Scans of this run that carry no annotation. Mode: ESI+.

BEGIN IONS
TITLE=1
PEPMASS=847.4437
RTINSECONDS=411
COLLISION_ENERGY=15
86.0973 65
129.1032 71
712.4708 66
759.9206 74
802.9166 70
821.8472 80
826.0504 100
836.4348 75
842.9675 67
844.2488 81
END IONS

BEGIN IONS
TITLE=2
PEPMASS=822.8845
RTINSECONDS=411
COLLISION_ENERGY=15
84.0814 68
86.0975 75
120.0811 84
707.8787 67
738.5719 91
741.6635 64
778.1017 81
795.1428 100
799.2159 70
816.3400 75
END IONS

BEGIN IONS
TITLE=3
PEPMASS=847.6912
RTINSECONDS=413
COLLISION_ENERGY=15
54.0498 58
67.0841 78
70.0473 59
84.0457 63
108.9822 100
111.9507 75
766.6188 64
825.4772 62
831.1548 94
843.3342 96
END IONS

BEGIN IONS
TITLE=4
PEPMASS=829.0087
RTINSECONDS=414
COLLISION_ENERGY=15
86.0986 100
598.6685 72
608.1719 53
715.1201 78
741.8192 78
744.1138 62
767.8657 70
787.0092 54
788.2819 49
808.4785 66
END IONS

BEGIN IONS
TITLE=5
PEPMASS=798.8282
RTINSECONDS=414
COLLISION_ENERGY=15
129.1048 48
211.1142 32
585.0588 33
732.9694 44
736.3951 39
758.8045 51
767.0295 42
790.2571 42
795.5730 30
796.0819 100
END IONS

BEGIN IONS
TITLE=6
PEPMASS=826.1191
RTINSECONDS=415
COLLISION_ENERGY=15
649.5557 48
730.8350 62
739.7983 89
757.5986 75
773.4146 59
773.8177 83
790.0563 72
795.9296 52
797.7388 100
822.3360 55
END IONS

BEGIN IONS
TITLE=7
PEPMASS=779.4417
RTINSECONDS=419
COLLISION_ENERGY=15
110.0732 83
120.0815 96
129.1019 100
230.0769 72
453.4904 71
460.2405 81
699.6187 76
703.9359 73
744.9528 80
760.7468 76
END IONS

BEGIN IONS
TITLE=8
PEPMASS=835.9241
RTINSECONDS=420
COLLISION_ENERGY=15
86.0957 50
271.1446 45
383.2043 69
636.8712 60
674.9542 65
748.7330 61
760.2236 52
788.7316 49
802.0262 100
808.4492 47
END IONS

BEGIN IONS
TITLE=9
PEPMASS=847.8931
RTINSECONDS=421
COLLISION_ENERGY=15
58.0470 97
61.0586 61
70.9456 64
763.3877 100
808.0081 83
811.4113 61
827.4563 87
828.5850 74
833.9651 90
840.3683 70
END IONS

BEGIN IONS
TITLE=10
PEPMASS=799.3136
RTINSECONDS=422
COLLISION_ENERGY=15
84.0817 55
196.8437 100
693.8912 60
717.5023 64
731.6978 80
733.1528 87
768.7333 60
775.1868 70
788.2739 73
788.6004 58
END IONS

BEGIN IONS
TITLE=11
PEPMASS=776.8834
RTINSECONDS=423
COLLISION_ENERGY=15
84.0813 80
86.0964 89
110.0727 100
120.0852 76
636.4464 64
726.5284 67
747.3415 60
752.8055 63
758.3691 60
760.4389 69
END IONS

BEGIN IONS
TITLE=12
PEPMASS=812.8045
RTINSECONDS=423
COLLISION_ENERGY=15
184.0742 54
425.7190 37
573.5087 38
700.2783 41
703.9294 35
708.6022 30
728.4797 100
736.7310 54
748.3403 34
797.3714 33
END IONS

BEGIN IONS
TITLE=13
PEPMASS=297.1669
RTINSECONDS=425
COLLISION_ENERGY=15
54.0761 25
79.9931 42
81.0701 15
83.8986 24
98.0251 16
123.9217 24
126.1549 20
138.0669 16
139.0504 16
297.1661 100
END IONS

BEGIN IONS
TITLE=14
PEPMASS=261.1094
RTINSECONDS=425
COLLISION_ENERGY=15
88.0309 55
88.9808 100
105.0737 14
152.0551 14
163.0384 13
171.0556 16
180.0567 14
207.1156 16
233.0694 15
261.1080 18
END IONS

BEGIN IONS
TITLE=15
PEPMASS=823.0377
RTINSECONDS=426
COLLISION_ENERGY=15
84.0443 53
149.0622 100
308.6809 61
581.3309 61
607.3466 55
736.5909 62
780.0845 50
785.4122 60
790.6909 52
799.9662 82
END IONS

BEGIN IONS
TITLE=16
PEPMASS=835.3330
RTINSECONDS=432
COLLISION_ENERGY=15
120.0807 45
129.1016 52
363.9806 100
419.7261 42
467.0674 92
681.6749 43
717.2457 52
770.8043 75
788.9582 43
790.1431 77
END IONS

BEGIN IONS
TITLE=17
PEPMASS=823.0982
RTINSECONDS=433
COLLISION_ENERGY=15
50.9196 56
63.9208 100
70.9176 61
116.8579 81
140.1379 80
394.0143 56
796.8783 98
802.6016 68
805.3071 86
811.9440 57
END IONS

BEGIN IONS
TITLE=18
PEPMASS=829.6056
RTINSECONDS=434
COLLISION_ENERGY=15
70.0660 38
194.2169 84
444.3987 42
534.3122 44
549.7849 38
638.5025 35
713.5393 82
789.0038 100
790.7753 41
791.2672 35
END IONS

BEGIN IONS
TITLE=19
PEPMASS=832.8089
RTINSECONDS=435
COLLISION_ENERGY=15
329.1675 57
584.3137 59
702.2004 71
754.9068 54
793.2642 100
793.7845 73
808.4370 56
819.4251 60
830.4415 84
830.7018 63
END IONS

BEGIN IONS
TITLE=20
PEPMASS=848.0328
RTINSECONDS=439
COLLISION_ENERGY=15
84.0811 73
129.1053 59
130.0495 61
693.4529 95
744.1033 77
799.3065 73
823.9360 81
831.3077 70
845.3962 100
845.4290 71
END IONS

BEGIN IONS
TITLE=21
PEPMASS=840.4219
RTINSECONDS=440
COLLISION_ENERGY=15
451.1840 42
491.1568 57
560.7892 65
584.3285 47
739.6309 55
784.3964 47
801.7396 49
832.9142 100
833.0994 45
836.8152 66
END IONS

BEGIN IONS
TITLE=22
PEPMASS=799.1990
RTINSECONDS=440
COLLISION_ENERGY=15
110.0721 41
129.1041 37
423.7544 47
653.3599 34
654.3385 37
656.3156 33
659.5871 43
660.0987 100
733.3781 39
778.8873 36
END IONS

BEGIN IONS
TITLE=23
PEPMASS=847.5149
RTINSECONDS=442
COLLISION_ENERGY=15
71.0914 47
74.0851 45
98.9538 55
740.4755 42
747.7234 41
819.1896 47
821.4280 43
824.6378 45
829.6034 48
834.8364 100
END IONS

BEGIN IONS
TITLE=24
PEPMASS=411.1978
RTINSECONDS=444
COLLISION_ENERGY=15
161.1361 26
170.0019 30
199.0804 21
248.1503 14
252.1400 14
285.8033 100
291.0049 13
300.0094 13
396.1921 17
411.2015 18
END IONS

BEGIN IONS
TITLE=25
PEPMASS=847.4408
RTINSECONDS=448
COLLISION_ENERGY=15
86.0973 52
136.0730 80
338.1798 58
490.6679 69
508.7739 61
589.0551 57
621.1611 60
719.3862 100
844.6740 77
844.8210 61
END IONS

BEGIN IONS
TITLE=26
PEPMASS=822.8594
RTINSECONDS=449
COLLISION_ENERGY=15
84.0442 100
264.1368 53
327.1494 72
440.7185 52
586.3591 66
666.3482 63
684.7434 66
760.0594 60
800.9341 58
805.3737 59
END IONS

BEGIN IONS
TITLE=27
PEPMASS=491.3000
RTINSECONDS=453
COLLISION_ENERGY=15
150.0985 5
157.1019 7
253.0665 5
327.1134 5
371.1629 5
389.7782 5
439.7279 5
443.9971 11
469.2625 6
491.2965 100
END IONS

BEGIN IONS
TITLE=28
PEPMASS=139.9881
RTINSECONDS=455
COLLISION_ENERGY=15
54.8909 19
98.9605 19
100.9561 9
103.1156 12
129.9962 100
END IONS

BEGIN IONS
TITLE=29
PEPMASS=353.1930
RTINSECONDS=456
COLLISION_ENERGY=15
102.1103 100
109.1027 4
159.1177 5
163.0200 6
210.1369 42
235.1091 6
266.7992 4
269.1360 6
272.7801 4
343.1725 8
END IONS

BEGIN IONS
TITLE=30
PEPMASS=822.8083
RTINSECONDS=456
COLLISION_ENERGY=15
84.0436 28
84.0817 100
130.0858 34
396.2274 28
547.2871 27
727.4079 57
729.8786 39
732.0222 40
756.1373 27
787.7860 32
END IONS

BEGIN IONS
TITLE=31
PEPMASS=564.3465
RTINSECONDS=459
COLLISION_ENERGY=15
52.9315 5
53.0269 5
67.9482 5
73.0489 11
86.0420 7
88.8901 10
96.9425 7
208.0100 5
456.1203 6
564.3434 100
END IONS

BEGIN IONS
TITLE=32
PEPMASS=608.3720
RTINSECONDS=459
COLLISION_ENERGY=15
199.1482 3
261.9673 3
323.4004 8
331.7567 3
361.1470 4
523.0006 2
532.4996 3
557.8661 3
587.1713 3
608.3719 100
END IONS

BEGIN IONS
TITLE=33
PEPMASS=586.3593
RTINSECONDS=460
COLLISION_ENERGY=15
124.0918 12
213.8024 7
425.3687 3
439.7878 3
560.1257 2
560.7852 2
562.5929 3
564.3464 2
565.3335 3
586.3598 100
END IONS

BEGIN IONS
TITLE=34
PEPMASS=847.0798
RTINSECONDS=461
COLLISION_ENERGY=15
86.0966 93
129.1032 81
640.0550 97
669.6664 81
693.5679 79
759.4432 81
761.1782 87
775.7680 65
818.3141 100
819.6302 84
END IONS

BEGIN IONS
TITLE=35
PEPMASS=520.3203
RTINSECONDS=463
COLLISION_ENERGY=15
72.0302 5
283.1838 6
339.1558 5
345.1303 15
403.7419 5
438.9596 6
487.3565 6
492.2587 7
505.4320 5
520.3234 100
END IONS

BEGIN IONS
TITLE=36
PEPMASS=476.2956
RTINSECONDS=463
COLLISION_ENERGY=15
69.0701 8
124.0069 7
131.0199 13
172.1048 41
199.0978 9
298.8452 16
345.0130 7
380.0065 7
393.1542 7
476.2930 100
END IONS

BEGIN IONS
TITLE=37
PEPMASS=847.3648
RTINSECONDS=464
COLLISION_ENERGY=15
86.0980 49
476.2466 36
706.5865 38
735.7566 37
757.4240 71
794.3115 38
818.2880 91
828.4803 100
841.4123 49
843.8462 37
END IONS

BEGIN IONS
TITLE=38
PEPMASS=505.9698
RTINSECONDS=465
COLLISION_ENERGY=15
85.0665 58
184.0674 13
317.1245 7
439.8451 10
452.7774 7
455.6976 9
464.0658 7
468.7177 7
486.9517 7
505.9673 100
END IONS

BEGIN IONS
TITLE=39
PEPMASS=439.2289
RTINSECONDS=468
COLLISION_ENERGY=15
90.9772 34
105.0731 21
117.0704 30
143.9738 22
157.1101 17
298.1068 33
391.3216 28
393.1916 22
401.1502 21
439.2296 100
END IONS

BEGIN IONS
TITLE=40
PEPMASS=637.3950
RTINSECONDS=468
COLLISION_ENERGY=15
56.0317 2
169.0867 2
283.9130 2
557.3397 2
565.3116 2
607.1177 1
609.7750 1
613.3613 2
629.3751 2
637.3942 100
END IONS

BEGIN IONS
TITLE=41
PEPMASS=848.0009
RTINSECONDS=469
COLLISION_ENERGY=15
130.0501 64
324.1606 52
343.1581 69
429.2075 55
684.3264 64
693.3781 71
700.6492 70
760.3742 56
765.8948 90
837.4210 100
END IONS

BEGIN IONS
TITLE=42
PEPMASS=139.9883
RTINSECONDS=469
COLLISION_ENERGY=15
98.9595 37
100.9586 100
END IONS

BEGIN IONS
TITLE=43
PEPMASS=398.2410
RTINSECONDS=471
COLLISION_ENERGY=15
398.2411 100
END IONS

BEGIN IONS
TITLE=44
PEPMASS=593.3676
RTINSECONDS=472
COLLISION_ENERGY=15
118.0502 6
253.8006 6
329.9541 5
463.2904 4
516.8394 4
535.3185 4
539.2181 5
585.3508 5
588.4778 4
593.3652 100
END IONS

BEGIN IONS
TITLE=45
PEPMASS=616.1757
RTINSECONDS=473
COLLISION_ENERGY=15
106.0921 12
299.1421 4
498.1347 4
498.1494 26
499.1539 5
557.1508 12
557.1627 51
558.1646 11
592.3604 4
616.1740 100
END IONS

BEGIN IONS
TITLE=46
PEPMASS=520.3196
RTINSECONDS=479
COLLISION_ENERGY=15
53.9283 3
68.9228 2
185.8802 3
343.7653 1
360.7932 2
365.8631 2
419.7372 2
448.7500 3
501.3033 2
520.3199 100
END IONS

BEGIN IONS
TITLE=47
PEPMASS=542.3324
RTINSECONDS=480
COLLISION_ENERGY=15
294.8715 1
395.8466 1
455.5192 1
505.8057 1
519.9059 1
520.9815 1
523.5819 1
529.0757 1
534.4058 1
542.3321 100
END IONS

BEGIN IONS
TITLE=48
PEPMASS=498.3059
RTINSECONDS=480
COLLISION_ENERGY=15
129.9853 1
139.0573 1
162.1216 4
174.0905 1
213.1160 1
306.1155 1
382.1757 1
447.2510 2
482.2714 1
498.3067 100
END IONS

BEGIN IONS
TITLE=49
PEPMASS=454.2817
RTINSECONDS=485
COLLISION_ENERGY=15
89.0576 1
117.0709 1
226.0725 1
285.1327 1
296.0708 1
317.2285 1
337.7531 1
372.8128 1
374.0004 1
454.2817 100
END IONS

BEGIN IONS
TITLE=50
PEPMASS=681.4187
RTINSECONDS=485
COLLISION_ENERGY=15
409.0904 2
434.2751 3
495.2551 2
507.3206 2
615.3815 2
615.3952 2
651.2078 2
653.3868 2
662.3995 3
681.4181 100
END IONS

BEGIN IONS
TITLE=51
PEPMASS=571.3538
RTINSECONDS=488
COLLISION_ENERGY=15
59.9470 2
137.0646 2
571.3532 100
END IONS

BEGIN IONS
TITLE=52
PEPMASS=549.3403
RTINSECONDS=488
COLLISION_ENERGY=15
549.1641 1
549.3408 100
549.5385 1
549.6659 5
549.6843 1
END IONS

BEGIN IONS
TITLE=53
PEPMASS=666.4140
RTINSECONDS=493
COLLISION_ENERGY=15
222.7717 1
666.4130 100
END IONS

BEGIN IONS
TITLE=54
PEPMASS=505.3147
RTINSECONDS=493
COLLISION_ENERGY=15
96.0680 2
420.9739 1
425.2542 1
470.4748 1
491.5156 1
505.3146 100
END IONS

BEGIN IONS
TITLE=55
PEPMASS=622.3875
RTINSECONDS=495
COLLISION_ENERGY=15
621.4081 2
621.4224 2
622.3880 100
622.7133 9
END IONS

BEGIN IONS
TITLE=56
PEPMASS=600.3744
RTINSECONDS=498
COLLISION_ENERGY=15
579.3533 1
600.3752 100
END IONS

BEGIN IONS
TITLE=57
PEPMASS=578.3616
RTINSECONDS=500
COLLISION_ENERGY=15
577.3893 2
578.3621 100
578.3975 1
578.6847 20
END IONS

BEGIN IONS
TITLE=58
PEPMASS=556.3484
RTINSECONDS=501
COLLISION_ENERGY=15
534.9977 1
556.3487 100
END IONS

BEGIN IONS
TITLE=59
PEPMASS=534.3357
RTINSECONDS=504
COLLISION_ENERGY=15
375.8344 1
534.3359 100
END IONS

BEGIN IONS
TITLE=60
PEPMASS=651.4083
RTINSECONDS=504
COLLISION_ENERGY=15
651.4080 100
651.7349 1
651.7480 1
END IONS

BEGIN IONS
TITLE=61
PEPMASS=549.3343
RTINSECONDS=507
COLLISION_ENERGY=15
375.2182 2
405.2108 2
408.2639 2
505.2251 2
505.3038 3
506.2299 2
514.2484 2
535.0681 2
546.4488 2
549.3353 100
END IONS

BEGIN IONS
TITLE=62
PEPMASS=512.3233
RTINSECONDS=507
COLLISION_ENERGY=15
89.0604 1
311.2592 1
457.2330 2
491.0463 1
512.3228 100
END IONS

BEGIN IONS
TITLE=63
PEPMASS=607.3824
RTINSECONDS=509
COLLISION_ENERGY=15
607.3834 100
607.7101 1
END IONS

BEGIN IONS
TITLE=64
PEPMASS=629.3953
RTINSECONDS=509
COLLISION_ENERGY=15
628.3909 1
628.8922 1
629.3956 100
END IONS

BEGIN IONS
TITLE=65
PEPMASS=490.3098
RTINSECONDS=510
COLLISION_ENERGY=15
133.0886 1
184.0729 3
315.6933 1
373.0328 1
381.4320 1
410.3112 1
428.2029 1
476.3191 1
479.3400 1
490.3105 100
END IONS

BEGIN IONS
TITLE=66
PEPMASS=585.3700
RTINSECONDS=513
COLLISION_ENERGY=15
327.2737 1
585.3695 100
END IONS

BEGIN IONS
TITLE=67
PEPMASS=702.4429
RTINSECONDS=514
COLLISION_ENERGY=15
701.6259 1
701.9435 1
702.4424 100
END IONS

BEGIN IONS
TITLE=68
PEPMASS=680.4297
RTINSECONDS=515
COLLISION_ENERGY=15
679.4453 1
679.4594 3
680.4300 100
680.7509 4
END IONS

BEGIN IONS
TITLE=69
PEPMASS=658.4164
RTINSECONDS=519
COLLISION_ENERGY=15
636.7293 1
658.4171 100
END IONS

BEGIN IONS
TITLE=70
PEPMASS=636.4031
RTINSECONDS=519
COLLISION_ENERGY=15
635.4301 1
636.4031 100
636.7260 5
636.8608 1
END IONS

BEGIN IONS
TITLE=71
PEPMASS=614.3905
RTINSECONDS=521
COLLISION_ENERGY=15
557.1598 1
614.3911 100
END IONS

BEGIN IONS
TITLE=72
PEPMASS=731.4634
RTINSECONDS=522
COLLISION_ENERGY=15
730.4652 1
731.4643 100
731.5165 1
731.9130 1
END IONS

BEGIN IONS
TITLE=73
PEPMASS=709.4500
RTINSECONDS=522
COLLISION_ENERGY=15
708.9399 1
709.4510 100
709.7113 1
709.7542 1
709.8627 1
END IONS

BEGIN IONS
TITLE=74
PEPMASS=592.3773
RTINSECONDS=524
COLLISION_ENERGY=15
573.3584 1
573.6992 1
592.3780 100
END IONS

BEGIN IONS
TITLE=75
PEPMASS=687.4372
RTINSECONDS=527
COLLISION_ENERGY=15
686.0945 1
686.4197 1
686.4350 1
687.4374 100
END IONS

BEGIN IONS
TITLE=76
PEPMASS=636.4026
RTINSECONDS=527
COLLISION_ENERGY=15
540.6368 1
592.7048 2
593.3659 2
596.1091 1
601.8975 1
612.7084 2
619.1411 1
622.1801 3
622.3821 1
636.4041 100
END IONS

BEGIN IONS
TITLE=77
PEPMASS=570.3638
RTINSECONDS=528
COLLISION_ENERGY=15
497.7719 1
570.3651 100
END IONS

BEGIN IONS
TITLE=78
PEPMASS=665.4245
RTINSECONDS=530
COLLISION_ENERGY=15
665.4248 100
665.6595 1
END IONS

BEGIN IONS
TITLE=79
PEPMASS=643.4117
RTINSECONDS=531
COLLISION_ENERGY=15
642.0579 1
642.0720 1
642.4025 1
642.7380 1
643.4117 100
643.8636 1
END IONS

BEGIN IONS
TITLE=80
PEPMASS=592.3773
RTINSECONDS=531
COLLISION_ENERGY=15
89.0602 1
227.9742 1
299.1826 1
523.0195 1
533.2582 1
533.2703 1
567.5338 1
573.3638 1
586.6979 1
592.3780 100
END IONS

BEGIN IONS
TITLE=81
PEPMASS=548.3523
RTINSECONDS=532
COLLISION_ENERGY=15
547.9958 1
548.3513 100
548.5815 1
548.5981 1
548.6747 13
END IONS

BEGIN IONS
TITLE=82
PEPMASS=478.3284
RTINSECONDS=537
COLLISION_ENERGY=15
153.0441 75
189.1004 78
191.0015 84
298.1234 57
340.2919 59
422.2218 63
444.1980 65
455.9540 79
457.9732 73
478.3228 100
END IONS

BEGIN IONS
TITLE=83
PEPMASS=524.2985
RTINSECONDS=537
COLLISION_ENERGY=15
103.0766 54
184.0738 100
186.1227 51
213.1114 50
341.3046 50
389.1417 54
403.2344 50
498.8145 52
499.9871 73
510.9156 58
END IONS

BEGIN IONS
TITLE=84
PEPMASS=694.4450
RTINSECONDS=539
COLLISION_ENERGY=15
694.1089 1
694.4104 1
694.4451 100
694.4898 1
694.7639 1
694.7829 1
END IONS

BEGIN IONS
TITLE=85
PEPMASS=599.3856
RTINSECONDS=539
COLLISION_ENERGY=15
588.5306 1
599.3860 100
END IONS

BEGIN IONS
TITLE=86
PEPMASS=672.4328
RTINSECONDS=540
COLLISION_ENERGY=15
671.7391 1
672.4326 100
672.7092 1
672.8210 1
END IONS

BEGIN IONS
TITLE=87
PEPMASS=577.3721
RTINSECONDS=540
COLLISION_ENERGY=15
104.1084 1
241.0040 1
256.0236 1
301.1436 1
577.3725 100
END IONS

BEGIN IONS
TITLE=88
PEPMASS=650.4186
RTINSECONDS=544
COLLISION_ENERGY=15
636.9894 1
650.4191 100
END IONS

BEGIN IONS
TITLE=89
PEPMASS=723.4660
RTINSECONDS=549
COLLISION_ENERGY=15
89.0599 1
592.3547 1
678.5588 1
693.7123 1
694.8234 1
695.1061 1
704.4465 1
707.5513 1
718.2037 1
723.4667 100
END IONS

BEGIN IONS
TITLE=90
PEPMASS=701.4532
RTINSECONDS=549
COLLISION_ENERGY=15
89.0607 1
184.0723 1
687.1757 1
687.6754 1
687.9278 1
701.4533 100
END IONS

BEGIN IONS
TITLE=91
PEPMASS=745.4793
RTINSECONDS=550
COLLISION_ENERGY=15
213.1143 2
406.2371 2
532.8926 2
615.8226 2
634.9011 2
693.2231 2
710.1741 2
715.5647 3
731.7039 2
745.4776 100
END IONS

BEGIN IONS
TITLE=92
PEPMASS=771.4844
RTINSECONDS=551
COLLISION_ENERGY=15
685.3751 2
686.3813 1
771.4846 100
END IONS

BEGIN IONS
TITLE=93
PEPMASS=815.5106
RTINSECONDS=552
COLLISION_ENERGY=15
729.4043 1
815.5108 100
END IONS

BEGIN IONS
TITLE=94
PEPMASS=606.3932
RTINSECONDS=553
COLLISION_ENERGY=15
89.0618 1
164.1090 1
431.2654 1
587.3600 1
587.6982 1
589.1143 1
589.3522 1
593.1203 1
593.6955 1
606.3929 100
END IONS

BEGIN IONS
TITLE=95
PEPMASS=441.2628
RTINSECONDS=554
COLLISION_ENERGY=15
121.0667 88
124.9724 39
156.9810 44
159.1427 36
205.0024 31
273.0773 30
292.0921 30
336.0198 41
431.6520 96
441.2573 100
END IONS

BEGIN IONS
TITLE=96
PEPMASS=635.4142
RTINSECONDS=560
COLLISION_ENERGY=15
89.0598 1
101.0611 1
199.0941 1
373.2111 1
496.3297 1
617.4193 1
624.7864 1
624.8794 1
628.8075 1
635.4139 100
END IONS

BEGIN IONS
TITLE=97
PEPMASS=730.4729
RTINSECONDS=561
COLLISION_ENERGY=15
89.0599 2
133.0877 2
565.3444 2
695.9088 2
704.9308 1
715.9631 2
717.4630 2
717.6687 1
725.6633 2
730.4737 100
END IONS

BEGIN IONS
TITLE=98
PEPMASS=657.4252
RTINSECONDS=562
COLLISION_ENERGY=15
89.0622 5
603.4045 2
633.7939 3
636.7276 4
644.0535 2
645.7828 3
647.3895 2
647.5691 3
653.2320 3
657.4274 100
END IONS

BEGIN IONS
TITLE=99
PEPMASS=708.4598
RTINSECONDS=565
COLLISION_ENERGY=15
133.0860 2
459.2602 2
598.7850 2
632.3917 2
665.9135 2
680.9234 2
687.9190 2
704.0256 2
704.4341 2
708.4604 100
END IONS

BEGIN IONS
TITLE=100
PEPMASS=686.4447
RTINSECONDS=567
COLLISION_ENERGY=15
89.0608 2
133.0880 2
561.7590 2
583.3515 2
652.0464 2
657.7957 1
671.6089 1
673.9161 1
677.8048 2
686.4467 100
END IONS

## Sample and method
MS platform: Waters SYNAPT G2-S
